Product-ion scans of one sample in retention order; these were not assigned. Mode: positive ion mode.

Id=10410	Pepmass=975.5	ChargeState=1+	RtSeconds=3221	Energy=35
M/Z,I(rel)
335.6,29
348.8,93
439.4,107
451.1,91
558.3,65
593.8,118
615.7,37
772.5,147
853.9,28
860.5,127
912.8,146
955.6,1000
957.1,294
958.5,142
$$$$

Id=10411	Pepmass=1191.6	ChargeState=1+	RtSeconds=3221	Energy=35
M/Z,I(rel)
801.0,87
831.1,142
933.2,159
938.9,1000
958.2,324
965.5,280
972.8,523
$$$$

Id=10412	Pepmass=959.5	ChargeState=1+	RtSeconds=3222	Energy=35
M/Z,I(rel)
398.5,335
423.0,398
578.7,369
579.5,471
599.2,548
608.5,297
708.7,665
801.3,716
816.6,325
819.6,229
820.7,274
878.9,304
882.8,680
890.8,317
891.8,406
899.1,1000
927.0,605
941.2,391
$$$$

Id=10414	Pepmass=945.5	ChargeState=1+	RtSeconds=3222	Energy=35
M/Z,I(rel)
421.1,193
427.1,555
439.4,481
457.5,476
571.6,347
579.3,243
597.6,437
615.2,580
711.1,723
721.7,192
740.0,251
765.2,272
862.4,433
901.5,775
905.9,516
919.3,313
927.6,1000
935.9,469
$$$$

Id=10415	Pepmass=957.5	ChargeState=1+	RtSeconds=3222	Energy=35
M/Z,I(rel)
403.4,138
427.4,132
441.2,268
507.5,366
561.4,97
577.5,276
597.0,404
616.9,185
627.2,329
736.7,289
813.5,197
820.5,84
833.3,260
879.2,153
891.8,105
921.9,1000
938.8,74
950.7,588
$$$$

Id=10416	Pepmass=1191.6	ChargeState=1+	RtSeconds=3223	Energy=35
M/Z,I(rel)
846.4,162
899.5,235
929.1,376
1016.0,918
1111.5,435
1125.2,343
1134.4,1000
1173.8,551
1175.1,351
$$$$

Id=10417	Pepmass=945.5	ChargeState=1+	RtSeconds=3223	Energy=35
M/Z,I(rel)
421.4,868
440.2,897
536.3,333
546.3,257
616.3,429
633.2,245
730.5,323
783.8,816
824.5,895
866.2,590
873.2,260
877.9,696
878.6,382
902.7,630
907.1,1000
928.6,538
931.1,903
935.0,258
$$$$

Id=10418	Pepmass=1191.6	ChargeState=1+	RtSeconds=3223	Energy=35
M/Z,I(rel)
330.9,64
457.7,153
565.4,118
592.9,209
711.3,322
723.7,564
1067.0,1000
1070.1,338
1092.5,605
1126.6,140
1143.0,308
1151.8,71
1152.7,562
1153.4,453
$$$$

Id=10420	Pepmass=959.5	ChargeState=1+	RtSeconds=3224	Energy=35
M/Z,I(rel)
365.3,451
441.1,615
457.4,290
488.3,640
583.0,471
630.2,366
633.1,278
654.2,383
670.6,333
812.8,588
819.8,433
820.6,375
849.5,261
864.4,222
891.6,1000
895.3,394
926.0,350
942.9,302
$$$$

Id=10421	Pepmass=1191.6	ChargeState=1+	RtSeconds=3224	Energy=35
M/Z,I(rel)
772.8,562
916.2,366
1171.9,1000
$$$$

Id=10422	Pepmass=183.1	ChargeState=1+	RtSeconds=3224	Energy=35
M/Z,I(rel)
110.9,11
129.0,95
146.9,550
165.0,1000
$$$$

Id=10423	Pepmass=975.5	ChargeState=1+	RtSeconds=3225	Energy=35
M/Z,I(rel)
340.2,304
350.8,233
457.4,657
475.2,584
590.3,300
599.1,476
607.4,178
741.0,200
809.4,494
850.8,1000
881.3,179
892.0,307
938.5,862
941.1,162
942.5,288
950.3,359
957.6,373
$$$$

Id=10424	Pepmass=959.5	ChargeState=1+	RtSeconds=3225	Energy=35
M/Z,I(rel)
307.4,276
375.2,147
453.2,131
486.4,174
537.2,199
547.6,122
570.3,280
580.5,223
632.5,682
633.4,139
788.6,638
813.2,306
818.6,471
828.5,218
833.2,280
937.1,378
938.1,1000
941.9,172
$$$$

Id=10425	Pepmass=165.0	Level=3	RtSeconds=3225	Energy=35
M/Z,I(rel)
69.1,19
111.2,27
123.0,12
128.9,295
147.0,1000
$$$$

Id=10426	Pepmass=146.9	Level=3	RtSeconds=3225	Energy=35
M/Z,I(rel)
68.9,1000
129.0,303
$$$$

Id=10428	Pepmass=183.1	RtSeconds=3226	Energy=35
M/Z,I(rel)
129.0,86
141.9,19
146.8,461
165.0,1000
$$$$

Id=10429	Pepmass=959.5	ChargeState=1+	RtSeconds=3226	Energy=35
M/Z,I(rel)
262.9,166
583.7,219
607.6,297
624.6,55
633.0,86
795.7,112
857.8,92
874.9,1000
900.4,268
926.8,69
942.8,231
$$$$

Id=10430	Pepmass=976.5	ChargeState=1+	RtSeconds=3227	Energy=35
M/Z,I(rel)
419.1,280
421.3,335
445.2,168
457.4,273
526.5,180
615.3,531
616.3,132
633.4,106
684.4,203
690.2,190
774.4,590
796.0,120
828.7,480
878.3,279
933.2,159
944.7,1000
955.4,105
958.7,878
$$$$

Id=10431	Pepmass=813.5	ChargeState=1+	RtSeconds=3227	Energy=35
M/Z,I(rel)
329.3,150
421.3,306
439.4,818
457.3,721
566.9,166
579.7,308
587.2,307
597.4,251
614.7,475
615.4,1000
633.0,287
643.4,119
737.5,236
744.9,266
763.1,172
775.9,157
786.5,209
794.5,413
$$$$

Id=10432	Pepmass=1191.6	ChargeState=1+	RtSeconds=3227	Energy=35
M/Z,I(rel)
341.6,701
419.4,99
621.5,537
656.2,181
849.5,455
893.3,332
927.4,579
960.8,549
1030.4,275
1039.2,316
1078.5,666
1140.5,690
1156.3,133
1162.8,553
1174.5,199
1176.1,484
1182.0,1000
$$$$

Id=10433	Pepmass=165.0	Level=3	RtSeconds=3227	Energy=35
M/Z,I(rel)
68.7,17
72.1,23
82.9,11
98.6,13
129.0,305
147.0,1000
$$$$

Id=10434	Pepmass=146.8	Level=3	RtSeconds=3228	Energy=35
M/Z,I(rel)
68.9,1000
84.9,50
110.9,123
129.0,894
$$$$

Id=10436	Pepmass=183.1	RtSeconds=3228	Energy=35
M/Z,I(rel)
111.0,20
128.9,106
141.9,17
146.9,515
165.0,1000
$$$$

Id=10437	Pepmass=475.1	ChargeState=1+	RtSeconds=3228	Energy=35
M/Z,I(rel)
271.1,1000
457.3,15
$$$$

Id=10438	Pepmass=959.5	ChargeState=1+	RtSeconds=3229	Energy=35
M/Z,I(rel)
304.2,305
433.1,267
579.0,263
773.9,120
804.3,1000
910.1,298
$$$$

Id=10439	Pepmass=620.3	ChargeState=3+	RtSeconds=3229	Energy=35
M/Z,I(rel)
377.3,106
506.4,419
562.4,161
569.5,217
577.4,300
608.4,507
636.9,175
641.9,340
645.9,169
677.4,494
690.5,137
693.6,110
792.3,271
843.0,529
1169.8,164
1806.5,1000
1840.0,102
1856.5,323
$$$$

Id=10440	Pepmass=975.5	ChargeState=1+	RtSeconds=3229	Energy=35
M/Z,I(rel)
475.8,153
634.3,107
648.1,227
663.5,103
664.5,146
724.1,156
818.5,378
882.1,359
891.7,95
895.7,444
909.6,349
913.9,581
917.5,110
937.2,830
954.4,1000
955.1,194
956.4,224
958.9,101
$$$$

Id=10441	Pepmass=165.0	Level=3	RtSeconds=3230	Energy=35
M/Z,I(rel)
128.9,258
146.9,1000
$$$$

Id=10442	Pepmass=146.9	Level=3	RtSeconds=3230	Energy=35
M/Z,I(rel)
68.9,1000
98.8,21
100.9,111
110.8,146
128.9,434
$$$$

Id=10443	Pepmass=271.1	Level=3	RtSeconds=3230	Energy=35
M/Z,I(rel)
132.9,49
145.2,26
147.0,30
149.0,432
153.1,550
159.1,144
165.1,72
186.9,68
196.9,49
201.1,36
203.2,72
209.1,26
215.1,1000
225.1,62
235.7,23
243.1,495
253.2,357
271.2,233
$$$$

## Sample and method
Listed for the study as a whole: food metagenome, blank sample
Instrument: LTQ-FT (Thermo Fisher Scientific)
Run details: organism: food metagenome; food: Pork hum
Data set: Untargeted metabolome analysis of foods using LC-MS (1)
